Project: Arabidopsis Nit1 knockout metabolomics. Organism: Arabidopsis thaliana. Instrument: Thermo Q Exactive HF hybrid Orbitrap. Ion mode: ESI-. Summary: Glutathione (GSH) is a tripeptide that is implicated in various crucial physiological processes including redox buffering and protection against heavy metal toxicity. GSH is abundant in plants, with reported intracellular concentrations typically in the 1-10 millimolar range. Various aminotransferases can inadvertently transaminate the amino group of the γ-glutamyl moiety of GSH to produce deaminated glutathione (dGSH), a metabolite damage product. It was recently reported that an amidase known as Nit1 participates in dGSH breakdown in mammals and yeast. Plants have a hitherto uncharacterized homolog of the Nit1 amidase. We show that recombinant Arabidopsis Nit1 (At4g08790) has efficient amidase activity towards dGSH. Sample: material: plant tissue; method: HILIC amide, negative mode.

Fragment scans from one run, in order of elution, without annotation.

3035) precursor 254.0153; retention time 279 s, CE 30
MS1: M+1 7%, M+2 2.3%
61.9870=100

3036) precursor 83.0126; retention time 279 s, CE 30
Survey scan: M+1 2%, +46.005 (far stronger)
55.0176=84 83.0126=100

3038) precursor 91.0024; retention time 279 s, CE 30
88.4471=100

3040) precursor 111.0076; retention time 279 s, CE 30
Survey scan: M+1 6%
55.0176=30 83.0126=100 111.0077=16

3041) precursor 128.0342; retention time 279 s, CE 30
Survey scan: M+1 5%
82.0286=2 82.8223=1 128.0342=100

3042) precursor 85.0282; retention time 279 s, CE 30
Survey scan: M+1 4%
55.0176=100 57.0333=51 60.8418=5 80.4328=6 80.6479=6 85.0283=33

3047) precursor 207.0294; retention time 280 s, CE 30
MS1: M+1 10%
119.0491=100 163.0393=17 207.0298=53

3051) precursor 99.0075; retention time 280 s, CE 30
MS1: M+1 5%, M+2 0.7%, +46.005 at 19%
71.0126=100 99.0076=9

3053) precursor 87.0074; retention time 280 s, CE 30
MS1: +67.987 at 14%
59.0126=2 61.0171=2 67.8813=3 72.9920=8 87.0075=100

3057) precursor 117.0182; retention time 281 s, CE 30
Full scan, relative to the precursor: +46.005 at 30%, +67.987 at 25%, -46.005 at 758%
73.0282=100 99.0075=10 99.9246=44 117.0184=18

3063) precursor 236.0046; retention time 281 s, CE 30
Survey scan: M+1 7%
61.9870=100 142.9977=11

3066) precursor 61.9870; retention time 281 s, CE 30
61.9870=100

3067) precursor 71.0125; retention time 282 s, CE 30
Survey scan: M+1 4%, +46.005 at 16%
53.0019=12 68.9969=4 71.0125=100

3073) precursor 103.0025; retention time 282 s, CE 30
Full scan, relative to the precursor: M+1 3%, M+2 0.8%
59.0125=100 103.0023=5

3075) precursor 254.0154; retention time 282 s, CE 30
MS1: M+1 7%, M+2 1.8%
61.9870=100

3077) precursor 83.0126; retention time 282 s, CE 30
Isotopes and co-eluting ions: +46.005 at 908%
55.0176=74 71.0126=3 83.0126=100

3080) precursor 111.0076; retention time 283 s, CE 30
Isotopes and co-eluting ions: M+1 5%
55.0176=29 83.0126=100 111.0078=18

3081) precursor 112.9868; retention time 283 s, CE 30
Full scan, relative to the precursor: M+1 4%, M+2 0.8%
51.3828=16 68.9976=19 72.9919=100 102.3508=20 112.9876=41

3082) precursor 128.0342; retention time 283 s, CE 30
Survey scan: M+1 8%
59.0875=1 82.0287=2 128.0342=100

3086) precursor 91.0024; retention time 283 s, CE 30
63.6755=92 70.6024=100 73.4778=86

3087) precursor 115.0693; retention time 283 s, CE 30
59.0125=3 61.0794=1 71.0127=1 87.0074=5 115.0693=100

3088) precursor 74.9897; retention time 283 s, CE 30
60.9741=2 72.9739=2 74.9897=100

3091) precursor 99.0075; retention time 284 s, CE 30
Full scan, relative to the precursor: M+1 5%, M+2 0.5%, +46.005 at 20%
71.0126=100 99.0075=11

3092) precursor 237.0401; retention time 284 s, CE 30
61.9871=18 74.9898=5 134.0363=61 137.0235=9 149.0599=24 178.0265=70 193.0502=25 222.0168=14 237.0405=100

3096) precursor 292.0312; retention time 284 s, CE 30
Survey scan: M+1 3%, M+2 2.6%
72.9918=100 100.0028=61

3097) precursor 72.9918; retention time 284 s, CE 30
52.2509=3 60.1766=3 72.9918=100

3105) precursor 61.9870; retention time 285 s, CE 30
61.9870=100

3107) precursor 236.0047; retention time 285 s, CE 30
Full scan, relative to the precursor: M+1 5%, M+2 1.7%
61.9870=100 142.9977=11

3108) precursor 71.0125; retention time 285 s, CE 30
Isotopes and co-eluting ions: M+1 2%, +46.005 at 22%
53.0019=12 68.9969=4 71.0125=100

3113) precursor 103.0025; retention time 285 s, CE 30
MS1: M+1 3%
59.0125=100 103.0026=6
